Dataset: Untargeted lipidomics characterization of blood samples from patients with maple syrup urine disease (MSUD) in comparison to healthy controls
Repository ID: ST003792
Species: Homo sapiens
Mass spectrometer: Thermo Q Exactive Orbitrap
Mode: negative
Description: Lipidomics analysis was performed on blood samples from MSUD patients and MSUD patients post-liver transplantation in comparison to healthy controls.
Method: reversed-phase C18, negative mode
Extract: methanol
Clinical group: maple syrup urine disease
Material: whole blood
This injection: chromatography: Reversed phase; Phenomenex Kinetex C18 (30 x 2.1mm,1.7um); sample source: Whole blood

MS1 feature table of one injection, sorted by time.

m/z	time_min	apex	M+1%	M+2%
560.300	1.40	8.6e3	-	-
297.280	1.40	6.0e3	-	-
194.082	1.40	5.3e3	-	-
459.203	1.40	6.1e4	28	-
506.990	1.40	2.4e4	-	-
297.125	1.40	2.1e4	-	-
494.289	1.40	9.3e3	-	-
234.158	1.40	5.7e3	-	-
399.980	1.40	5.1e3	-	-
216.853	1.40	5.0e3	-	-
232.975	1.41	3.3e4	-	-
191.107	1.41	2.2e4	-	-
316.979	1.41	1.2e4	-	-
491.338	1.41	6.1e3	-	-
285.026	1.41	6.0e3	-	-
261.135	1.41	5.5e3	-	-
463.011	1.42	6.5e3	-	-
329.161	1.42	6.0e3	-	-
469.029	1.42	1.0e4	-	-
465.286	1.42	9.8e3	-	-
811.532	1.42	6.0e3	-	-
137.026	1.42	5.4e3	-	-
618.341	1.43	9.2e3	-	-
331.140	1.43	6.4e3	-	-
167.143	1.43	5.9e3	-	-
275.151	1.43	5.1e3	-	-
293.212	1.44	2.0e5	-	-
540.274	1.44	8.3e3	-	-
271.192	1.44	7.7e3	-	-
201.035	1.44	5.7e3	-	-
283.155	1.44	5.6e3	-	-
348.999	1.44	5.5e3	-	-
174.055	1.44	5.5e3	-	-
516.273	1.45	4.2e4	29	-
202.029	1.45	3.6e4	-	-
281.241	1.45	1.2e4	-	-
157.993	1.45	8.2e3	-	-
177.967	1.45	7.8e3	-	-
161.081	1.45	7.1e3	-	-
282.244	1.45	6.2e3	-	-
207.102	1.45	5.9e3	-	-
193.086	1.45	5.6e3	-	-
431.317	1.45	2.1e4	35	-
476.279	1.45	1.4e4	-	-
195.905	1.45	1.2e4	-	-
512.960	1.45	1.1e4	-	-
361.011	1.45	8.0e3	-	-
283.167	1.45	6.2e3	-	-
429.301	1.47	5.0e4	26	-
158.089	1.47	7.5e3	-	-
147.044	1.47	6.0e3	-	-
346.993	1.47	5.9e3	-	-
258.901	1.47	5.5e3	-	-
376.226	1.47	1.6e5	25	-
421.156	1.47	9.1e4	20	29
431.184	1.47	7.7e4	-	-
355.168	1.47	3.8e4	-	-
385.179	1.47	3.0e4	-	-
363.255	1.47	2.5e4	-	-
343.213	1.47	9.3e3	-	-
307.228	1.47	8.8e3	-	-
141.055	1.47	6.8e3	-	-
448.174	1.48	7.7e4	29	-
485.104	1.48	1.7e4	-	-
271.941	1.48	8.7e3	-	-
355.249	1.48	7.4e3	-	-
206.093	1.48	6.4e3	-	-
236.104	1.48	6.3e3	-	-
271.155	1.48	5.1e3	-	-
317.212	1.49	6.5e4	27	-
294.216	1.49	3.7e4	-	-
596.357	1.49	6.7e3	-	-
174.001	1.50	7.1e3	-	-
190.985	1.50	5.8e3	-	-
197.081	1.51	7.7e3	-	-
326.188	1.51	6.7e3	-	-
403.000	1.51	5.6e3	-	-
367.358	1.51	5.6e3	-	-
432.193	1.51	6.9e4	27	-
360.193	1.51	1.4e4	-	-
309.153	1.51	1.2e4	-	-
365.032	1.51	1.2e4	-	-
379.156	1.51	7.7e3	-	-
351.218	1.51	5.4e3	-	-
430.296	1.52	4.0e4	35	-
494.289	1.52	3.1e4	-	-
186.121	1.52	5.7e3	-	-
438.294	1.52	5.6e3	-	-
413.197	1.53	1.4e5	28	-
1265.910	1.53	8.1e3	-	-
293.176	1.53	6.4e3	-	-
208.109	1.53	6.2e3	-	-
161.081	1.53	6.2e3	-	-
174.954	1.53	5.6e3	-	-
223.170	1.53	4.4e4	17	-
201.021	1.53	1.5e4	-	-
329.031	1.53	1.3e4	-	-
476.227	1.53	1.1e4	-	-
1107.297	1.53	9.1e3	-	-
482.756	1.53	8.9e3	-	-
435.311	1.53	6.0e3	-	-
551.032	1.53	5.5e3	-	-
459.203	1.54	4.1e4	-	-
343.228	1.54	3.1e4	25	-
255.247	1.54	1.1e4	-	-
473.254	1.54	8.4e3	-	-
540.273	1.54	8.2e3	-	-
495.293	1.54	7.9e3	-	-
321.244	1.54	7.0e3	-	-
329.161	1.54	6.8e3	-	-
275.150	1.54	5.8e3	-	-
283.281	1.54	5.7e3	-	-
407.280	1.55	1.1e4	-	-
542.289	1.55	7.8e3	-	-
359.015	1.55	7.0e3	-	-
371.244	1.55	6.7e3	-	-
221.958	1.55	6.0e3	-	-
221.129	1.55	5.7e3	-	-
313.156	1.55	2.0e4	-	-
1498.240	1.55	1.0e4	-	-
246.981	1.55	9.0e3	-	-
432.868	1.55	8.7e3	-	-
301.129	1.55	7.2e3	-	-
201.034	1.55	6.4e3	-	-
216.853	1.55	5.8e3	-	-
364.226	1.57	2.3e4	-	-
317.977	1.57	1.5e4	-	-
318.905	1.57	7.6e3	-	-
198.113	1.57	7.4e3	-	-
277.144	1.57	6.9e3	-	-
343.176	1.57	5.8e3	-	-
478.294	1.57	4.9e4	-	-
507.320	1.57	3.0e4	-	-
211.170	1.57	2.8e4	-	-
430.871	1.57	1.8e4	-	-
479.338	1.57	1.7e4	-	-
659.143	1.57	1.6e4	-	-
194.082	1.57	8.0e3	-	-
379.247	1.57	7.6e3	-	-
141.055	1.57	7.1e3	-	-
651.520	1.57	5.9e3	-	-
463.011	1.57	5.5e3	-	-
182.921	1.58	7.9e3	-	-
239.165	1.58	7.6e3	-	-
371.066	1.58	7.6e3	-	-
202.108	1.58	7.1e3	-	-
221.154	1.58	6.1e3	-	-
174.055	1.58	6.0e3	-	-
283.155	1.58	5.4e3	-	-
297.280	1.59	6.8e3	-	-
367.358	1.59	6.0e3	-	-
277.184	1.59	5.3e4	18	-
197.081	1.59	6.5e3	-	-
162.930	1.59	6.1e3	-	-
258.179	1.60	1.0e4	-	-
179.070	1.60	7.9e3	-	-
283.192	1.60	7.5e3	-	-
255.124	1.60	6.9e3	-	-
224.085	1.60	6.2e3	-	-
355.286	1.60	5.9e3	-	-
157.993	1.60	5.9e3	-	-
348.998	1.60	5.2e3	-	-
285.026	1.60	5.0e3	-	-
409.296	1.61	1.6e4	-	-
171.027	1.61	1.1e4	-	-
240.968	1.61	8.4e3	-	-
191.983	1.62	1.9e4	-	-
257.212	1.62	1.5e4	-	-
366.273	1.62	7.4e3	-	-
811.533	1.62	6.9e3	-	-
207.050	1.62	6.4e3	-	-
177.091	1.62	6.4e3	-	-
1240.338	1.63	1.3e4	-	-
136.075	1.63	8.8e3	-	-
147.044	1.63	5.0e3	-	-
623.165	1.64	9.0e4	38	53
627.160	1.64	3.4e4	37	-
219.007	1.64	6.7e3	-	-
256.200	1.64	6.6e3	-	-
339.327	1.64	6.5e3	-	-
309.174	1.65	1.1e5	16	-
202.982	1.65	4.6e3	-	-
516.273	1.65	5.9e4	27	-
426.877	1.65	1.3e4	-	-
480.310	1.65	1.1e4	-	-
488.895	1.65	9.7e3	-	-
346.993	1.65	6.5e3	-	-
303.145	1.65	5.5e3	-	-
238.969	1.66	2.8e4	-	-
490.892	1.66	1.0e4	-	-
258.901	1.66	7.3e3	-	-
228.160	1.66	6.5e3	-	-
180.102	1.66	6.4e3	-	-
255.160	1.66	5.8e3	-	-
318.905	1.66	8.6e3	-	-
306.200	1.66	6.3e3	-	-
135.055	1.66	5.9e3	-	-
261.135	1.66	5.9e3	-	-
279.164	1.67	4.5e4	16	-
479.283	1.67	3.6e4	29	-
428.874	1.67	2.7e4	-	-
314.078	1.67	2.3e4	-	-
319.264	1.67	1.6e4	-	-
1350.727	1.67	1.0e4	-	-
447.134	1.67	8.6e3	-	-
319.228	1.68	1.2e5	-	-
313.079	1.68	9.0e4	-	-
317.212	1.68	3.4e4	-	-
529.730	1.68	6.6e3	-	-
385.260	1.68	6.0e3	-	-
492.220	1.69	3.0e4	48	-
485.212	1.69	1.5e4	-	-
315.075	1.69	1.5e4	-	-
299.044	1.69	8.6e3	-	-
315.145	1.69	6.8e3	-	-
316.908	1.69	6.4e3	-	-
179.620	1.69	5.9e3	-	-
568.268	1.69	8.2e4	33	-
478.294	1.69	7.5e4	28	-
345.244	1.69	3.8e4	26	-
323.169	1.69	2.8e4	-	-
367.213	1.69	1.8e4	-	-
505.354	1.69	1.1e4	-	-
507.369	1.69	7.5e3	-	-
365.270	1.70	1.2e5	26	-
377.270	1.70	1.5e4	-	-
321.244	1.71	4.8e4	25	-
393.172	1.71	4.0e4	-	-
1249.347	1.71	2.1e4	-	-
162.062	1.71	1.8e4	-	-
566.250	1.71	1.3e4	-	-
255.247	1.71	1.1e4	-	-
351.254	1.71	1.0e4	-	-
506.234	1.71	8.4e3	-	-
152.034	1.71	7.6e3	-	-
226.121	1.71	7.5e3	-	-
403.000	1.71	6.5e3	-	-
353.200	1.72	9.3e4	18	-
673.192	1.72	4.6e4	-	-
571.175	1.72	3.9e4	-	-
343.228	1.72	1.8e4	-	-
660.168	1.72	1.4e4	-	-
396.146	1.72	1.3e4	-	-
650.139	1.72	9.9e3	-	-
255.124	1.72	8.4e3	-	-
439.307	1.72	6.7e3	-	-
160.892	1.72	6.3e3	-	-
1246.347	1.72	6.1e3	-	-
1289.390	1.73	8.9e4	89	36
1247.342	1.73	6.5e4	-	-
630.178	1.73	6.5e4	32	-
710.150	1.73	2.0e4	-	-
1227.336	1.73	1.9e4	97	-
635.181	1.73	1.5e4	-	-
341.270	1.73	1.1e4	-	-
1308.402	1.73	7.8e3	-	-
140.034	1.73	7.4e3	-	-
348.043	1.73	7.1e3	-	-
1229.332	1.73	1.3e5	85	38
615.170	1.73	1.1e5	39	12
233.154	1.73	1.0e5	16	-
654.155	1.73	2.1e4	35	-
613.175	1.73	8.6e3	-	-
152.071	1.73	8.2e3	-	-
461.291	1.73	7.8e3	-	-
160.938	1.73	6.4e3	-	-
570.172	1.74	7.5e4	-	-
1287.393	1.74	1.5e4	82	-
514.673	1.74	1.4e4	-	-
171.946	1.74	9.6e3	-	-
253.145	1.74	9.4e3	-	-
661.171	1.74	9.1e3	-	-
1245.344	1.74	8.3e3	-	-
297.280	1.74	7.7e3	-	-
240.968	1.74	7.0e3	-	-
397.227	1.75	5.0e4	28	-
1248.345	1.75	4.7e4	-	-
526.315	1.75	3.4e4	-	-
481.354	1.75	3.2e4	33	-
373.275	1.75	3.0e4	-	-
696.166	1.75	2.1e4	-	-
465.286	1.75	2.1e4	-	-
697.170	1.75	1.6e4	-	-
143.914	1.75	9.7e3	-	-
1307.399	1.75	9.5e3	-	-
572.180	1.75	8.9e3	-	-
137.023	1.75	8.8e3	-	-
141.927	1.75	8.3e3	-	-
162.930	1.75	7.4e3	-	-
438.294	1.75	7.2e3	-	-
128.070	1.75	6.1e3	-	-
672.188	1.76	1.0e5	-	-
463.166	1.76	7.2e4	21	33
291.200	1.76	6.0e4	18	-
561.251	1.76	2.1e4	-	-
1232.341	1.76	2.0e4	-	-
449.150	1.76	1.5e4	-	-
523.310	1.76	1.2e4	-	-
696.202	1.76	1.1e4	-	-
711.153	1.76	1.1e4	-	-
183.138	1.76	9.8e3	-	-
292.025	1.76	9.2e3	-	-
712.139	1.76	9.0e3	-	-
245.139	1.76	8.0e3	-	-
158.081	1.76	7.2e3	-	-
271.941	1.76	6.9e3	-	-
177.091	1.76	6.8e3	-	-
156.943	1.76	6.1e3	-	-
595.289	1.77	1.0e5	26	-
249.186	1.77	7.8e4	17	-
520.268	1.77	3.8e4	-	-
441.253	1.77	3.6e4	22	-
489.359	1.77	3.4e4	-	-
672.224	1.77	3.3e4	44	-
429.333	1.77	2.8e4	-	-
283.228	1.77	2.3e4	-	-
457.354	1.77	2.1e4	-	-
435.312	1.77	2.0e4	-	-
389.271	1.77	2.0e4	-	-
396.252	1.77	1.5e4	-	-
1292.397	1.77	1.0e4	-	-
623.669	1.77	1.0e4	-	-
485.279	1.78	1.7e4	-	-
201.061	1.78	1.6e4	-	-
529.305	1.78	1.1e4	-	-
201.149	1.78	8.4e3	-	-
570.284	1.79	6.3e4	-	-
563.218	1.79	2.4e4	-	-
429.301	1.79	1.6e4	-	-
341.109	1.79	1.2e4	-	-
447.134	1.79	9.0e3	-	-
756.174	1.79	8.3e3	-	-
161.934	1.79	2.0e4	-	-
677.228	1.79	1.1e4	-	-
543.317	1.79	7.6e3	-	-
174.933	1.80	2.4e4	-	-
993.411	1.80	1.7e4	79	-
476.219	1.80	1.4e4	-	-
602.162	1.80	1.3e4	-	-
504.310	1.80	1.2e4	-	-
424.247	1.80	1.1e4	-	-
277.144	1.80	8.8e3	-	-
371.244	1.80	8.0e3	-	-
194.905	1.81	6.2e4	-	-
460.245	1.81	6.1e4	22	-
507.369	1.81	1.9e4	-	-
464.346	1.81	1.6e4	-	-
299.223	1.81	1.4e4	-	-
520.252	1.81	1.3e4	-	-
337.185	1.82	2.7e4	-	-
323.190	1.82	2.5e4	-	-
782.367	1.82	1.8e4	-	-
570.321	1.82	1.4e4	-	-
311.187	1.82	7.6e3	-	-
497.946	1.83	2.4e4	-	-
329.249	1.83	1.7e4	-	-
345.280	1.83	1.7e4	-	-
390.680	1.83	1.2e4	-	-
481.236	1.83	1.1e4	-	-
287.994	1.83	7.0e3	-	-
269.212	1.83	1.6e5	17	-
323.259	1.83	9.6e4	23	-
496.268	1.83	3.9e4	-	-
546.284	1.83	3.6e4	-	-
694.358	1.83	2.8e4	49	-
421.227	1.83	2.8e4	-	-
345.244	1.83	2.3e4	-	-
328.237	1.83	1.4e4	-	-
143.020	1.83	1.1e4	-	-
176.082	1.83	7.1e3	-	-
600.331	1.84	4.7e4	32	-
583.187	1.84	2.4e4	-	-
557.333	1.84	1.8e4	-	-
604.783	1.84	1.7e4	75	-
383.280	1.84	9.5e3	-	-
315.145	1.84	8.6e3	-	-
201.149	1.84	7.5e3	-	-
441.322	1.84	7.3e3	-	-
158.089	1.84	6.4e3	-	-
507.273	1.85	3.9e4	31	-
134.864	1.85	1.0e4	-	-
469.353	1.85	8.8e3	-	-
314.079	1.85	8.8e3	-	-
404.696	1.85	8.0e3	-	-
226.121	1.85	7.8e3	-	-
461.291	1.85	7.3e3	-	-
457.236	1.86	9.5e4	31	-
238.913	1.86	4.5e4	-	-
456.333	1.86	2.6e4	-	-
343.213	1.86	1.0e4	-	-
523.351	1.86	9.8e3	-	-
241.056	1.86	8.5e3	-	-
160.060	1.86	7.9e3	-	-
433.236	1.87	1.1e5	22	-
321.244	1.87	4.3e4	27	-
608.357	1.87	2.8e4	-	-
431.316	1.87	2.2e4	-	-
281.241	1.87	1.6e4	-	-
438.331	1.87	1.3e4	-	-
423.162	1.87	1.2e4	-	-
